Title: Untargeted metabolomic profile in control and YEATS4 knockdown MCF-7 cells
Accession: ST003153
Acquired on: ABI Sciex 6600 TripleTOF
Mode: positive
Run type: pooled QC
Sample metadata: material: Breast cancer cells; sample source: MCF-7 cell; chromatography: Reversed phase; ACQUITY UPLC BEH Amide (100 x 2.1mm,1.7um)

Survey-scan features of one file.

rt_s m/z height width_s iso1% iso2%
380 346.060 4.6e4 11 - -
382 302.146 1.8e4 4 14 -
383 384.130 2.7e4 3 - -
383 170.098 2.5e4 37 - -
383 276.176 1.9e4 4 - -
384 361.197 3.1e5 3 14 2
384 242.088 2.4e4 3 - -
384 417.287 2.2e4 3 21 -
386 401.231 6.1e4 3 19 -
390 377.227 3.2e4 3 16 -
392 245.124 6.8e5 3 7 1
392 429.172 4.8e4 4 18 6
392 389.192 1.9e4 3 - -
393 391.210 3.4e4 3 16 -
394 306.087 3.0e4 14 - -
394 331.123 2.2e4 4 - -
394 246.165 1.9e4 4 11 -
394 347.099 1.7e4 4 - -
395 351.112 2.6e4 4 - -
395 458.254 2.0e4 4 26 -
396 447.238 3.9e4 3 18 -
397 227.122 4.7e4 4 11 -
397 333.190 3.5e4 4 14 -
397 960.455 1.7e4 3 48 13
398 231.106 9.7e4 4 9 -
398 213.131 2.6e4 6 11 -
399 262.161 1.8e4 4 11 -
399 361.186 1.8e4 3 - -
400 385.187 1.7e4 4 20 -
402 229.127 4.2e5 4 8 -
402 231.107 5.9e4 4 10 -
402 177.038 2.0e4 13 - -
402 1031.499 1.8e4 4 43 15
403 293.110 3.6e5 2 9 -
403 473.139 7.6e4 3 16 3
403 160.065 1.8e4 2 - -
404 426.064 7.2e4 3 15 5
405 348.085 2.5e6 8 9 1
405 565.160 8.5e4 3 22 12
405 136.066 8.2e4 12 7 -
405 276.129 2.3e4 3 14 -
406 138.060 3.8e5 3 6 -
406 405.026 1.5e5 3 10 3
406 168.071 1.4e5 3 9 -
406 1012.138 7.7e4 3 25 11
406 422.053 7.1e4 3 10 3
406 955.193 4.9e4 4 33 9
406 809.048 4.8e4 3 21 6
406 96.047 3.1e4 4 - -
407 608.115 9.5e5 4 15 4
407 204.094 4.9e5 4 8 1
407 186.083 3.0e5 4 9 1
407 407.183 8.1e4 4 18 4
407 126.059 4.0e4 4 - -
407 625.141 3.7e4 3 19 6
408 144.070 1.2e5 4 6 -
408 630.096 4.6e4 6 24 -
409 98.987 4.2e4 8 - -
410 173.026 2.6e4 6 6 -
410 332.576 4.0e5 4 26 -
410 542.091 1.7e5 4 18 4
410 524.079 9.4e4 5 18 4
410 428.055 4.2e4 5 14 5
410 310.188 2.3e4 6 23 -
411 664.146 3.1e6 4 19 4
411 123.059 2.2e5 5 6 -
411 232.092 1.8e4 5 - -
412 686.127 3.6e4 5 29 8
412 335.085 4.1e4 4 - -
412 336.153 2.4e4 4 19 -
414 405.214 4.0e4 3 17 -
416 213.024 2.0e4 7 - -
417 212.051 2.2e5 4 - -
417 325.057 1.7e5 6 9 -
417 559.128 2.1e4 4 - -
418 489.135 3.9e5 3 12 2
418 324.072 3.4e4 3 - -
418 615.181 2.6e4 3 22 -
418 305.111 2.1e5 3 - -
418 148.066 2.0e5 3 - -
418 327.093 7.6e4 3 11 -
418 550.151 7.5e4 6 21 10
418 343.067 1.8e4 4 9 -
419 405.027 1.4e5 3 8 2
419 247.103 7.2e4 4 11 -
419 584.115 4.9e4 3 16 6
419 422.053 3.7e4 4 - -
420 568.163 7.4e4 7 21 11
420 487.281 2.6e4 8 20 -
421 490.246 3.2e4 3 21 -
422 315.092 1.6e5 3 9 -
422 293.110 6.2e4 3 10 2
422 322.084 4.3e4 4 11 -
422 447.086 3.3e4 3 13 -
422 324.072 3.0e4 3 - -
424 277.151 2.2e4 4 13 -
425 156.082 8.5e4 12 6 -
425 110.075 6.0e4 12 5 -
426 223.084 1.2e5 10 7 4
427 284.065 3.6e4 7 9 -
